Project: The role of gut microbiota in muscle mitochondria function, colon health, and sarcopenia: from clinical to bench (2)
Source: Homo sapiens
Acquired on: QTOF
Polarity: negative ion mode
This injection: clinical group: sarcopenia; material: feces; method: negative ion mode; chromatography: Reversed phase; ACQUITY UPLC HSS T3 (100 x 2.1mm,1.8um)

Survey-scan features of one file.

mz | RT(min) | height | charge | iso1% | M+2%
401.208 | 5.45 | 3.5e2 | - | - | -
420.145 | 5.45 | 3.2e2 | - | - | -
173.012 | 5.45 | 2.8e2 | - | - | -
258.819 | 5.46 | 3.3e2 | - | - | -
357.190 | 5.46 | 3.1e2 | - | - | -
430.225 | 5.47 | 8.0e2 | 1 | 34 | -
117.929 | 5.47 | 3.9e2 | - | - | -
158.847 | 5.47 | 3.5e2 | - | - | -
251.129 | 5.48 | 9.1e2 | - | - | -
403.248 | 5.48 | 4.4e2 | - | - | -
403.265 | 5.48 | 3.8e2 | - | - | -
449.087 | 5.50 | 1.1e3 | - | - | -
315.160 | 5.50 | 7.9e2 | - | - | -
408.176 | 5.50 | 3.3e2 | - | - | -
425.217 | 5.50 | 2.6e2 | - | - | -
319.078 | 5.50 | 8.7e2 | - | - | -
345.227 | 5.50 | 6.7e2 | - | - | -
378.155 | 5.50 | 5.6e2 | - | - | -
670.306 | 5.50 | 5.2e2 | - | - | -
469.288 | 5.50 | 4.0e2 | - | - | -
259.153 | 5.50 | 3.4e2 | - | - | -
609.364 | 5.51 | 7.7e2 | - | - | -
409.220 | 5.51 | 6.0e2 | - | - | -
539.313 | 5.51 | 4.1e2 | - | - | -
455.263 | 5.51 | 3.1e2 | - | - | -
138.019 | 5.51 | 2.6e2 | - | - | -
368.182 | 5.52 | 1.3e3 | - | - | -
387.200 | 5.52 | 1.2e3 | - | - | -
400.171 | 5.52 | 9.1e2 | 1 | 42 | -
611.377 | 5.52 | 7.2e2 | - | - | -
373.155 | 5.52 | 5.6e2 | - | - | -
359.155 | 5.52 | 5.2e2 | - | - | -
253.108 | 5.52 | 4.6e2 | - | - | -
484.019 | 5.52 | 4.3e2 | - | - | -
337.175 | 5.52 | 4.0e2 | - | - | -
637.321 | 5.52 | 3.1e2 | - | - | -
981.016 | 5.52 | 2.8e2 | - | - | -
413.166 | 5.53 | 6.3e2 | - | - | -
275.177 | 5.53 | 4.8e2 | - | - | -
482.021 | 5.53 | 4.2e2 | - | - | -
479.302 | 5.53 | 3.6e2 | - | - | -
466.027 | 5.54 | 4.3e2 | - | - | -
515.310 | 5.54 | 3.8e2 | - | - | -
268.954 | 5.54 | 3.3e2 | - | - | -
441.241 | 5.54 | 1.1e3 | - | - | -
468.259 | 5.54 | 7.4e2 | - | - | -
478.298 | 5.54 | 6.4e2 | - | - | -
609.326 | 5.54 | 4.4e2 | - | - | -
395.204 | 5.54 | 3.8e2 | - | - | -
160.811 | 5.54 | 3.6e2 | - | - | -
457.277 | 5.54 | 3.2e2 | - | - | -
397.221 | 5.54 | 3.2e2 | - | - | -
271.155 | 5.54 | 2.8e2 | - | - | -
456.270 | 5.55 | 5.7e2 | - | - | -
525.305 | 5.55 | 2.5e2 | - | - | -
405.159 | 5.56 | 3.5e2 | - | - | -
482.229 | 5.56 | 3.0e2 | - | - | -
369.174 | 5.57 | 9.9e2 | - | - | -
429.250 | 5.57 | 5.1e2 | - | - | -
191.035 | 5.57 | 4.2e2 | - | - | -
647.319 | 5.57 | 3.5e2 | - | - | -
611.343 | 5.58 | 1.2e3 | 1 | 35 | -
307.165 | 5.58 | 3.7e2 | - | - | -
492.294 | 5.58 | 3.2e2 | - | - | -
103.977 | 5.58 | 3.1e2 | - | - | -
471.241 | 5.59 | 8.7e2 | - | - | -
127.113 | 5.59 | 7.6e2 | - | - | -
674.340 | 5.59 | 5.1e2 | - | - | -
291.051 | 5.59 | 4.3e2 | - | - | -
224.826 | 5.59 | 4.0e2 | - | - | -
479.264 | 5.59 | 3.8e2 | - | - | -
259.155 | 5.59 | 4.6e2 | - | - | -
677.292 | 5.59 | 4.0e2 | - | - | -
217.850 | 5.59 | 3.5e2 | - | - | -
279.159 | 5.59 | 3.0e2 | - | - | -
657.346 | 5.60 | 7.2e2 | - | - | -
673.342 | 5.60 | 5.0e2 | - | - | -
335.196 | 5.61 | 7.3e2 | - | - | -
315.181 | 5.61 | 4.9e2 | - | - | -
501.320 | 5.62 | 9.6e2 | 1 | 29 | -
591.232 | 5.62 | 6.9e2 | - | - | -
197.118 | 5.62 | 5.8e2 | - | - | -
509.307 | 5.62 | 3.5e2 | - | - | -
172.994 | 5.64 | 4.9e2 | - | - | -
170.997 | 5.64 | 1.3e3 | - | - | -
465.284 | 5.64 | 9.3e2 | - | - | -
173.013 | 5.64 | 3.6e2 | - | - | -
179.841 | 5.64 | 2.7e2 | - | - | -
447.202 | 5.65 | 3.5e2 | - | - | -
466.265 | 5.66 | 1.3e3 | 1 | 40 | -
439.245 | 5.66 | 6.0e2 | - | - | -
220.846 | 5.67 | 4.0e2 | - | - | -
414.231 | 5.67 | 3.9e2 | - | - | -
459.249 | 5.67 | 3.0e2 | - | - | -
423.274 | 5.68 | 5.7e2 | - | - | -
399.174 | 5.68 | 4.8e2 | - | - | -
327.217 | 5.68 | 4.5e2 | - | - | -
255.159 | 5.68 | 3.4e2 | - | - | -
411.191 | 5.69 | 9.5e2 | - | - | -
203.832 | 5.69 | 5.1e2 | - | - | -
383.206 | 5.69 | 3.9e2 | - | - | -
138.019 | 5.69 | 2.6e2 | - | - | -
201.802 | 5.69 | 7.9e2 | - | - | -
223.840 | 5.69 | 6.4e2 | - | - | -
677.294 | 5.70 | 5.2e2 | - | - | -
440.275 | 5.71 | 8.9e2 | - | - | -
194.928 | 5.71 | 7.5e2 | - | - | -
285.171 | 5.71 | 6.0e2 | - | - | -
391.248 | 5.71 | 5.2e2 | - | - | -
441.281 | 5.71 | 4.7e2 | - | - | -
509.310 | 5.71 | 3.5e2 | - | - | -
443.257 | 5.71 | 3.4e2 | - | - | -
256.821 | 5.71 | 3.2e2 | - | - | -
413.255 | 5.72 | 9.6e2 | - | - | -
407.279 | 5.72 | 8.5e2 | - | - | -
641.317 | 5.72 | 7.6e2 | - | - | -
243.899 | 5.72 | 5.0e2 | - | - | -
427.230 | 5.72 | 3.2e2 | - | - | -
243.160 | 5.72 | 3.0e2 | - | - | -
103.977 | 5.72 | 2.9e2 | - | - | -
170.885 | 5.72 | 2.8e2 | - | - | -
981.016 | 5.72 | 2.8e2 | - | - | -
435.238 | 5.73 | 3.8e2 | - | - | -
470.274 | 5.73 | 3.5e2 | - | - | -
437.254 | 5.73 | 3.2e2 | - | - | -
187.097 | 5.73 | 3.1e2 | - | - | -
317.142 | 5.74 | 1.3e3 | - | - | -
523.318 | 5.74 | 9.1e2 | 1 | 40 | 49
550.337 | 5.74 | 6.6e2 | - | - | -
251.132 | 5.74 | 6.2e2 | - | - | -
366.937 | 5.74 | 5.1e2 | - | - | -
160.110 | 5.74 | 4.9e2 | - | - | -
218.079 | 5.74 | 4.5e2 | - | - | -
520.330 | 5.74 | 4.1e2 | - | - | -
116.050 | 5.74 | 3.9e2 | - | - | -
423.238 | 5.74 | 3.5e2 | - | - | -
642.321 | 5.74 | 2.9e2 | - | - | -
520.908 | 5.74 | 2.3e2 | - | - | -
364.940 | 5.75 | 7.4e2 | - | - | -
674.334 | 5.75 | 5.2e2 | - | - | -
567.299 | 5.75 | 2.8e2 | - | - | -
173.118 | 5.76 | 3.5e2 | - | - | -
201.113 | 5.77 | 3.7e2 | - | - | -
283.119 | 5.78 | 8.9e2 | - | - | -
198.907 | 5.78 | 5.0e2 | - | - | -
414.230 | 5.78 | 3.9e2 | - | - | -
259.816 | 5.79 | 1.2e3 | - | - | -
641.352 | 5.79 | 6.5e2 | - | - | -
395.244 | 5.79 | 3.3e2 | - | - | -
158.847 | 5.79 | 2.9e2 | - | - | -
577.253 | 5.80 | 4.5e2 | - | - | -
351.067 | 5.80 | 3.8e2 | - | - | -
403.017 | 5.80 | 3.6e2 | - | - | -
563.190 | 5.80 | 3.2e2 | - | - | -
413.200 | 5.80 | 2.6e2 | - | - | -
385.221 | 5.81 | 3.3e2 | - | - | -
468.280 | 5.82 | 6.9e2 | - | - | -
635.306 | 5.83 | 8.7e2 | 1 | 41 | -
981.015 | 5.83 | 3.0e2 | - | - | -
415.177 | 5.83 | 2.8e2 | - | - | -
421.977 | 5.84 | 1.2e3 | - | - | -
423.974 | 5.84 | 6.2e2 | - | - | -
469.282 | 5.84 | 3.6e2 | - | - | -
463.269 | 5.84 | 2.4e2 | - | - | -
815.564 | 5.85 | 1.2e3 | 1 | 55 | -
465.238 | 5.85 | 7.9e2 | - | - | -
492.256 | 5.85 | 6.8e2 | - | - | -
705.398 | 5.85 | 6.4e2 | - | - | -
461.947 | 5.85 | 6.3e2 | - | - | -
395.079 | 5.85 | 5.6e2 | - | - | -
253.123 | 5.85 | 5.5e2 | - | - | -
527.229 | 5.85 | 5.1e2 | - | - | -
503.265 | 5.85 | 4.4e2 | - | - | -
489.292 | 5.86 | 7.3e2 | - | - | -
342.097 | 5.86 | 5.2e2 | - | - | -
491.296 | 5.86 | 4.2e2 | - | - | -
513.341 | 5.87 | 9.3e2 | - | - | -
516.315 | 5.87 | 4.3e2 | - | - | -
467.234 | 5.87 | 3.0e2 | - | - | -
503.335 | 5.88 | 1.1e3 | 1 | 30 | -
329.232 | 5.88 | 1.0e3 | - | - | -
539.312 | 5.88 | 4.6e2 | - | - | -
395.199 | 5.88 | 4.2e2 | - | - | -
371.153 | 5.89 | 4.5e2 | - | - | -
401.087 | 5.90 | 4.3e2 | - | - | -
173.013 | 5.90 | 3.8e2 | - | - | -
268.953 | 5.90 | 3.3e2 | - | - | -
194.956 | 5.90 | 3.2e2 | - | - | -
339.181 | 5.91 | 4.7e2 | - | - | -
983.989 | 5.91 | 2.7e2 | - | - | -
405.263 | 5.92 | 7.0e2 | - | - | -
441.243 | 5.92 | 3.1e2 | - | - | -
217.850 | 5.92 | 2.9e2 | - | - | -
605.295 | 5.93 | 4.8e2 | - | - | -
414.230 | 5.93 | 4.0e2 | - | - | -
203.832 | 5.93 | 3.8e2 | - | - | -
483.238 | 5.93 | 3.6e2 | - | - | -
136.891 | 5.93 | 3.5e2 | - | - | -
257.175 | 5.93 | 3.2e2 | - | - | -
359.206 | 5.94 | 4.3e2 | - | - | -
567.298 | 5.94 | 3.7e2 | - | - | -
569.315 | 5.94 | 3.5e2 | - | - | -
981.016 | 5.94 | 2.9e2 | - | - | -
485.221 | 5.94 | 2.4e2 | - | - | -
170.885 | 5.94 | 3.4e2 | - | - | -
389.163 | 5.95 | 5.6e2 | - | - | -
220.845 | 5.95 | 3.6e2 | - | - | -
609.327 | 5.96 | 1.3e3 | 1 | 35 | -
645.303 | 5.96 | 3.1e2 | - | - | -
378.203 | 5.97 | 4.3e2 | - | - | -
517.315 | 5.97 | 3.6e2 | - | - | -
210.949 | 5.97 | 3.3e2 | - | - | -
110.984 | 5.98 | 2.8e2 | - | - | -
579.269 | 5.99 | 8.9e2 | - | - | -
519.379 | 5.99 | 4.8e2 | - | - | -
421.258 | 5.99 | 4.2e2 | - | - | -
609.243 | 5.99 | 2.9e2 | - | - | -
241.144 | 5.99 | 2.7e2 | - | - | -
176.837 | 5.99 | 6.5e2 | - | - | -
564.317 | 5.99 | 3.0e2 | - | - | -
437.253 | 6.00 | 6.9e2 | - | - | -
153.868 | 6.00 | 3.4e2 | - | - | -
429.247 | 6.00 | 2.8e2 | - | - | -
394.243 | 6.01 | 6.4e2 | - | - | -
367.221 | 6.01 | 3.5e2 | - | - | -
224.827 | 6.01 | 3.3e2 | - | - | -
493.290 | 6.01 | 3.1e2 | - | - | -
425.253 | 6.01 | 3.0e2 | - | - | -
379.212 | 6.02 | 4.3e2 | - | - | -
407.213 | 6.02 | 4.1e2 | - | - | -
485.220 | 6.02 | 3.7e2 | - | - | -
170.886 | 6.02 | 3.3e2 | - | - | -
385.168 | 6.02 | 2.8e2 | - | - | -
515.267 | 6.04 | 3.9e2 | - | - | -
431.171 | 6.04 | 8.7e2 | - | - | -
167.144 | 6.04 | 6.1e2 | - | - | -
395.244 | 6.04 | 5.4e2 | - | - | -
467.299 | 6.04 | 5.3e2 | - | - | -
314.117 | 6.04 | 4.0e2 | - | - | -
392.182 | 6.04 | 3.0e2 | - | - | -
354.009 | 6.05 | 1.2e3 | - | - | -
356.006 | 6.05 | 8.2e2 | - | - | -
389.986 | 6.05 | 7.1e2 | - | - | -
391.982 | 6.05 | 6.2e2 | - | - | -
251.126 | 6.06 | 1.1e3 | - | - | -
467.228 | 6.06 | 9.7e2 | - | - | -
239.093 | 6.06 | 7.1e2 | - | - | -
330.086 | 6.06 | 7.0e2 | - | - | -
509.283 | 6.06 | 3.3e2 | - | - | -
369.226 | 6.06 | 3.0e2 | - | - | -
465.081 | 6.07 | 6.6e2 | - | - | -
364.938 | 6.07 | 2.9e2 | - | - | -
446.290 | 6.08 | 5.8e2 | - | - | -
407.279 | 6.08 | 5.3e2 | - | - | -
325.201 | 6.08 | 3.1e2 | - | - | -
637.240 | 6.08 | 2.9e2 | - | - | -
441.241 | 6.09 | 8.1e2 | - | - | -
255.159 | 6.09 | 2.9e2 | - | - | -
258.819 | 6.09 | 2.4e2 | - | - | -
468.259 | 6.09 | 7.7e2 | - | - | -
423.273 | 6.09 | 5.0e2 | - | - | -
453.248 | 6.09 | 4.3e2 | - | - | -
473.282 | 6.09 | 3.9e2 | - | - | -
551.266 | 6.09 | 2.9e2 | - | - | -
359.207 | 6.10 | 4.1e2 | - | - | -
457.279 | 6.10 | 3.7e2 | - | - | -
471.286 | 6.11 | 8.1e2 | - | - | -
403.269 | 6.11 | 6.1e2 | - | - | -
341.195 | 6.11 | 4.9e2 | - | - | -
495.258 | 6.11 | 4.7e2 | - | - | -
393.227 | 6.11 | 3.1e2 | - | - | -
316.134 | 6.11 | 3.0e2 | - | - | -
256.821 | 6.11 | 2.8e2 | - | - | -
188.137 | 6.12 | 6.7e2 | - | - | -
417.923 | 6.12 | 5.9e2 | - | - | -
351.180 | 6.12 | 3.4e2 | - | - | -
385.222 | 6.13 | 3.6e2 | - | - | -
211.946 | 6.13 | 2.5e2 | - | - | -
409.221 | 6.14 | 4.0e2 | - | - | -
482.284 | 6.15 | 4.3e2 | - | - | -
553.322 | 6.15 | 3.9e2 | - | - | -
483.131 | 6.16 | 7.8e2 | - | - | -
193.815 | 6.16 | 4.4e2 | - | - | -
127.113 | 6.17 | 5.0e2 | - | - | -
369.225 | 6.17 | 3.6e2 | - | - | -
245.895 | 6.17 | 3.2e2 | - | - | -
461.253 | 6.17 | 2.9e2 | - | - | -
443.210 | 6.18 | 7.2e2 | - | - | -
173.013 | 6.18 | 3.9e2 | - | - | -
407.208 | 6.18 | 3.6e2 | - | - | -
171.102 | 6.18 | 5.4e2 | - | - | -
367.222 | 6.18 | 4.6e2 | - | - | -
479.263 | 6.18 | 2.9e2 | - | - | -
439.268 | 6.19 | 7.2e2 | - | - | -
537.340 | 6.20 | 4.4e2 | - | - | -
241.144 | 6.20 | 3.9e2 | - | - | -
203.832 | 6.20 | 3.6e2 | - | - | -
224.826 | 6.20 | 3.2e2 | - | - | -
307.165 | 6.20 | 2.8e2 | - | - | -
285.124 | 6.21 | 4.2e2 | - | - | -
158.847 | 6.21 | 3.2e2 | - | - | -
214.070 | 6.22 | 7.9e2 | - | - | -
357.158 | 6.22 | 6.2e2 | - | - | -
187.051 | 6.22 | 4.6e2 | - | - | -
593.332 | 6.23 | 1.1e3 | - | - | -
290.055 | 6.23 | 1.0e3 | - | - | -
411.237 | 6.23 | 6.4e2 | - | - | -
117.020 | 6.23 | 4.6e2 | - | - | -
553.315 | 6.23 | 3.5e2 | - | - | -
551.303 | 6.23 | 1.1e3 | 1 | 34 | -
393.265 | 6.23 | 1.0e3 | - | - | -
255.159 | 6.23 | 4.5e2 | - | - | -
259.182 | 6.23 | 3.7e2 | - | - | -
459.238 | 6.24 | 1.4e3 | - | - | -
159.045 | 6.24 | 1.0e3 | - | - | -
249.015 | 6.24 | 8.6e2 | - | - | -
243.160 | 6.24 | 4.2e2 | - | - | -
522.233 | 6.25 | 1.0e3 | - | - | -
394.243 | 6.25 | 7.4e2 | - | - | -
204.030 | 6.26 | 9.7e2 | - | - | -
609.327 | 6.26 | 5.7e2 | - | - | -
533.384 | 6.26 | 5.0e2 | - | - | -
493.313 | 6.27 | 1.3e3 | - | - | -
192.958 | 6.27 | 7.6e2 | - | - | -
299.185 | 6.27 | 5.7e2 | - | - | -
222.831 | 6.28 | 4.3e2 | - | - | -
457.222 | 6.28 | 3.7e2 | - | - | -
555.350 | 6.28 | 3.6e2 | - | - | -
363.941 | 6.28 | 3.4e2 | - | - | -
351.180 | 6.28 | 3.1e2 | - | - | -
509.343 | 6.28 | 3.0e2 | - | - | -
537.332 | 6.28 | 4.0e2 | - | - | -
210.949 | 6.28 | 3.5e2 | - | - | -
527.320 | 6.29 | 7.0e2 | - | - | -
525.305 | 6.29 | 4.0e2 | - | - | -
153.869 | 6.29 | 3.1e2 | - | - | -
307.166 | 6.29 | 2.8e2 | - | - | -
494.318 | 6.30 | 4.5e2 | - | - | -
110.984 | 6.30 | 3.3e2 | - | - | -
341.195 | 6.31 | 8.7e2 | - | - | -
343.211 | 6.31 | 3.8e2 | - | - | -
327.127 | 6.31 | 3.7e2 | - | - | -
447.274 | 6.32 | 3.7e2 | - | - | -
477.285 | 6.33 | 1.1e3 | 1 | 28 | -
455.263 | 6.33 | 5.8e2 | - | - | -
521.087 | 6.33 | 4.0e2 | - | - | -
451.269 | 6.33 | 3.8e2 | - | - | -
329.232 | 6.33 | 6.2e2 | - | - | -
321.134 | 6.33 | 4.2e2 | - | - | -
194.956 | 6.33 | 2.9e2 | - | - | -
211.946 | 6.35 | 3.6e2 | - | - | -
487.339 | 6.36 | 3.2e2 | - | - | -
510.312 | 6.36 | 2.7e2 | - | - | -
469.225 | 6.37 | 5.5e2 | - | - | -
526.310 | 6.37 | 3.7e2 | - | - | -
550.336 | 6.37 | 2.9e2 | - | - | -
377.196 | 6.38 | 9.9e2 | - | - | -
78.959 | 6.38 | 3.4e2 | - | - | -
463.305 | 6.38 | 9.9e2 | - | - | -
463.269 | 6.38 | 8.6e2 | 1 | 34 | -
553.324 | 6.38 | 5.8e2 | - | - | -
313.144 | 6.38 | 5.3e2 | - | - | -
499.286 | 6.38 | 3.5e2 | - | - | -
257.174 | 6.38 | 2.7e2 | - | - | -
526.302 | 6.39 | 4.5e2 | - | - | -
567.296 | 6.39 | 3.4e2 | - | - | -
173.013 | 6.39 | 3.4e2 | - | - | -
556.311 | 6.39 | 2.9e2 | - | - | -
327.216 | 6.40 | 3.7e2 | - | - | -
218.007 | 6.40 | 2.7e2 | - | - | -
545.327 | 6.40 | 2.7e2 | - | - | -
594.335 | 6.41 | 4.0e2 | - | - | -
479.263 | 6.41 | 3.0e2 | - | - | -
448.305 | 6.42 | 5.4e2 | - | - | -
224.826 | 6.42 | 3.8e2 | - | - | -
511.234 | 6.42 | 2.7e2 | - | - | -
365.196 | 6.43 | 7.1e2 | - | - | -
407.210 | 6.43 | 4.2e2 | - | - | -
141.128 | 6.45 | 7.1e2 | - | - | -
268.953 | 6.45 | 3.8e2 | - | - | -
441.284 | 6.46 | 9.7e2 | 1 | 30 | -
293.211 | 6.46 | 9.1e2 | - | - | -
512.325 | 6.46 | 4.8e2 | - | - | -
520.907 | 6.46 | 3.2e2 | - | - | -
449.290 | 6.47 | 1.0e3 | - | - | -
509.346 | 6.47 | 9.0e2 | 1 | 38 | -
397.165 | 6.48 | 7.6e2 | - | - | -
573.347 | 6.48 | 3.3e2 | - | - | -
407.279 | 6.48 | 8.3e2 | - | - | -
319.165 | 6.48 | 4.2e2 | - | - | -
589.301 | 6.49 | 1.3e3 | 1 | 37 | -
512.285 | 6.49 | 3.6e2 | - | - | -
435.285 | 6.50 | 1.2e3 | - | - | -
329.232 | 6.50 | 1.1e3 | - | - | -
392.228 | 6.50 | 4.1e2 | - | - | -
694.378 | 6.51 | 1.3e3 | 1 | 34 | -
667.359 | 6.51 | 5.7e2 | - | - | -
691.404 | 6.51 | 4.6e2 | - | - | -
146.966 | 6.52 | 1.1e3 | - | - | -
517.315 | 6.53 | 6.7e2 | - | - | -
